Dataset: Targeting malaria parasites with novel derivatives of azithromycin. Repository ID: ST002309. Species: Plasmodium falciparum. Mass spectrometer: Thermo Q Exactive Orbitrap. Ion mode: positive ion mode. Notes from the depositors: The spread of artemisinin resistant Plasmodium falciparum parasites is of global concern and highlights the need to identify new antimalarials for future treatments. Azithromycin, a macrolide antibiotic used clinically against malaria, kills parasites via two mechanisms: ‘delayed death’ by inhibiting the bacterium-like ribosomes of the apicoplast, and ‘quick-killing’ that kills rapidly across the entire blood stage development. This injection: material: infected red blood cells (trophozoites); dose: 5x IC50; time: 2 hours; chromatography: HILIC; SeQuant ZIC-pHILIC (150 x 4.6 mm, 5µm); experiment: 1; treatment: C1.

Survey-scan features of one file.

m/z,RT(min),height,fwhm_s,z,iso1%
979.765,9.45,8.0e4,5,-,-
462.349,9.45,7.8e4,26,-,-
205.118,9.45,6.9e4,16,-,-
885.796,9.45,4.3e4,9,-,-
832.310,9.45,3.6e4,19,-,-
132.102,9.45,3.2e4,19,-,-
246.145,9.46,2.1e5,26,-,-
617.178,9.46,4.0e4,11,-,-
1209.726,9.46,3.9e4,11,-,-
352.755,9.46,3.9e4,10,-,-
363.244,9.46,3.7e4,19,-,-
596.758,9.46,3.3e4,10,-,-
224.100,9.46,2.5e4,19,-,-
475.873,9.48,6.0e4,11,-,-
453.239,9.48,4.0e4,7,-,-
527.885,9.48,4.0e4,10,-,-
227.138,9.48,3.9e4,30,-,-
342.265,9.48,3.8e4,10,-,-
259.129,9.50,8.6e4,15,-,-
1011.266,9.50,4.7e4,14,-,-
387.187,9.50,3.9e4,15,-,-
218.110,9.50,3.7e4,8,-,-
280.162,9.50,3.7e4,14,-,-
592.799,9.50,2.5e4,5,-,-
778.829,9.51,1.8e5,131,-,-
297.921,9.51,3.5e4,22,-,-
195.122,9.53,6.3e4,37,-,-
340.225,9.53,6.3e4,22,-,-
1000.275,9.53,4.1e4,6,-,-
275.913,9.53,3.1e4,19,-,-
528.855,9.53,2.8e4,10,-,-
219.097,9.54,6.8e4,11,-,-
235.689,9.54,5.1e4,10,-,-
453.293,9.54,4.8e4,14,-,-
665.819,9.54,4.0e4,6,-,-
145.142,9.54,3.6e4,5,-,-
508.847,9.56,1.1e5,80,-,-
599.401,9.56,6.3e4,5,1,43
1074.738,9.56,6.1e4,10,-,-
495.883,9.56,5.0e4,13,-,-
114.055,9.56,4.9e4,7,-,-
552.811,9.58,1.1e5,156,-,-
706.338,9.58,6.8e4,4,-,-
801.313,9.58,6.6e4,8,-,-
423.815,9.58,6.2e4,9,-,-
682.518,9.58,5.7e4,15,-,-
464.836,9.58,5.2e4,9,-,-
969.274,9.58,4.9e4,17,2,96
284.222,9.58,4.6e4,15,-,-
1158.720,9.61,4.0e4,13,-,-
1063.747,9.62,6.3e4,3,-,-
1032.754,9.62,5.3e4,10,-,-
1273.703,9.62,4.9e4,7,-,-
1178.730,9.64,7.3e4,6,-,-
235.921,9.64,4.9e4,26,-,-
592.832,9.64,4.3e4,15,-,-
274.895,9.64,2.5e4,12,-,-
286.176,9.65,5.5e4,9,-,-
360.256,9.65,5.0e4,11,-,-
151.033,9.65,4.9e4,8,-,-
188.068,9.67,1.1e5,11,-,-
400.219,9.67,7.9e4,19,-,-
399.187,9.67,6.5e4,9,-,-
466.843,9.67,5.7e4,5,-,-
1105.737,9.67,4.6e4,14,-,-
185.042,9.69,9.9e4,8,-,-
294.154,9.69,6.0e4,6,-,-
199.169,9.69,5.9e4,4,-,-
212.060,9.69,4.9e4,13,-,-
251.164,9.69,4.7e4,14,-,-
250.161,9.69,4.1e4,11,-,-
183.065,9.69,4.1e4,7,-,-
118.123,9.69,4.1e4,19,-,-
99.091,9.69,2.9e4,14,-,-
439.180,9.70,1.2e5,18,-,-
990.756,9.70,7.3e4,31,-,-
461.161,9.70,6.5e4,20,-,-
1083.757,9.72,6.3e4,8,-,-
150.027,9.72,4.6e4,13,-,-
240.632,9.73,1.7e5,14,-,-
195.102,9.73,1.3e5,157,-,-
146.165,9.73,8.9e4,60,-,-
200.599,9.73,7.7e4,9,-,-
148.039,9.73,5.4e4,11,-,-
189.073,9.75,1.9e5,15,-,-
349.766,9.75,1.2e5,39,-,-
256.059,9.75,7.6e4,8,-,-
228.098,9.75,6.3e4,15,-,-
88.076,9.75,5.4e4,9,-,-
751.895,9.75,4.8e4,6,-,-
209.102,9.75,2.8e4,5,-,-
250.043,9.77,4.6e4,9,-,-
398.884,9.77,4.5e4,6,-,-
793.885,9.77,2.9e4,8,-,-
319.904,9.77,2.5e4,6,-,-
1030.775,9.78,1.0e5,11,-,-
549.748,9.80,1.5e5,14,-,-
477.331,9.80,1.1e5,39,-,-
571.730,9.80,9.7e4,12,-,-
676.808,9.80,8.4e4,6,-,-
537.874,9.80,8.1e4,12,-,-
453.409,9.80,6.1e4,35,-,-
148.097,9.80,3.1e4,10,-,-
475.361,9.80,3.0e4,99,-,-
210.149,9.80,2.8e4,13,-,-
358.892,9.81,1.3e5,81,-,-
937.771,9.81,6.4e4,11,-,-
617.179,9.81,5.2e4,9,-,-
1074.735,9.81,4.4e4,14,-,-
99.092,9.83,9.5e4,8,-,-
112.087,9.83,7.8e4,9,-,-
370.208,9.83,7.4e4,12,-,-
452.359,9.83,6.5e4,7,-,-
184.118,9.83,5.1e4,6,-,-
181.010,9.83,2.6e4,12,-,-
138.043,9.84,7.0e4,10,-,-
182.104,9.86,1.2e5,12,-,-
178.123,9.86,2.8e4,8,-,-
241.132,9.86,2.5e4,8,-,-
464.334,9.88,9.3e4,8,-,-
979.766,9.88,6.0e4,8,-,-
239.198,9.88,6.0e4,8,-,-
320.143,9.88,5.6e4,18,-,-
352.754,9.88,5.3e4,8,-,-
393.864,9.88,3.3e4,11,-,-
257.151,9.88,2.8e4,23,-,-
570.847,9.89,1.6e5,124,-,-
720.893,9.89,5.2e4,10,-,-
169.950,9.89,2.5e4,15,-,-
360.256,9.91,3.2e4,7,-,-
550.249,9.92,6.6e4,12,-,-
990.757,9.92,5.9e4,16,-,-
877.867,9.92,5.3e4,8,-,-
212.129,9.94,5.6e4,9,-,-
188.032,9.94,4.8e4,31,-,-
215.094,9.94,4.8e4,30,-,-
218.110,9.94,2.6e4,8,-,-
494.998,9.94,2.5e4,8,-,-
208.939,9.95,7.6e4,13,-,-
614.810,9.95,5.0e4,8,-,-
128.937,9.95,4.9e4,8,-,-
212.061,9.95,4.7e4,13,-,-
747.829,9.97,1.1e5,10,-,-
106.971,9.97,8.3e4,10,-,-
212.116,9.97,8.2e4,20,-,-
709.902,9.97,7.2e4,14,-,-
88.076,9.97,7.0e4,12,-,-
506.874,9.97,5.9e4,7,-,-
279.133,9.97,5.6e4,6,-,-
486.868,9.99,1.8e5,119,-,-
793.885,9.99,8.6e4,16,-,-
1063.752,9.99,3.2e4,7,-,-
862.811,10.00,1.1e5,71,-,-
643.837,10.00,7.5e4,8,-,-
617.178,10.00,5.2e4,12,-,-
530.829,10.02,3.2e4,7,-,-
264.087,10.02,2.8e4,10,-,-
231.098,10.02,2.8e4,8,-,-
112.051,10.02,2.7e4,10,-,-
1014.828,10.02,2.7e4,8,-,-
326.280,10.02,2.5e4,7,-,-
129.957,10.03,1.0e5,18,-,-
738.810,10.03,1.0e5,10,-,-
946.791,10.03,9.9e4,10,-,-
199.217,10.03,7.7e4,7,-,-
128.971,10.03,5.7e4,11,-,-
213.123,10.05,6.0e4,24,-,-
297.921,10.05,3.4e4,9,-,-
229.181,10.06,8.3e4,12,-,-
236.073,10.08,1.1e5,12,-,-
362.743,10.09,1.7e5,11,-,-
186.124,10.09,9.7e4,19,-,-
762.887,10.09,8.7e4,4,-,-
271.090,10.09,7.5e4,11,-,-
720.896,10.09,7.2e4,12,-,-
190.107,10.09,3.8e4,5,-,-
249.108,10.11,9.7e4,12,-,-
179.107,10.11,9.4e4,9,-,-
212.074,10.11,9.0e4,51,-,-
310.139,10.11,8.1e4,10,-,-
168.953,10.11,4.0e4,22,-,-
341.886,10.11,2.8e4,9,-,-
356.279,10.14,1.9e5,161,-,-
424.864,10.14,1.5e5,83,-,-
194.084,10.14,1.1e5,24,-,-
384.187,10.14,9.2e4,23,-,-
239.159,10.16,1.7e5,5,-,-
104.070,10.16,1.4e5,10,-,-
245.186,10.16,1.2e5,7,-,-
212.056,10.16,8.9e4,6,-,-
128.935,10.16,4.0e4,7,-,-
511.288,10.17,1.1e5,8,-,-
277.229,10.17,1.1e5,9,-,-
343.306,10.17,1.1e5,18,-,-
486.836,10.17,9.3e4,13,-,-
171.149,10.19,7.3e4,21,-,-
154.084,10.20,1.2e5,14,-,-
442.256,10.20,1.1e5,10,-,-
261.050,10.20,1.0e5,7,-,-
835.877,10.20,4.2e4,9,-,-
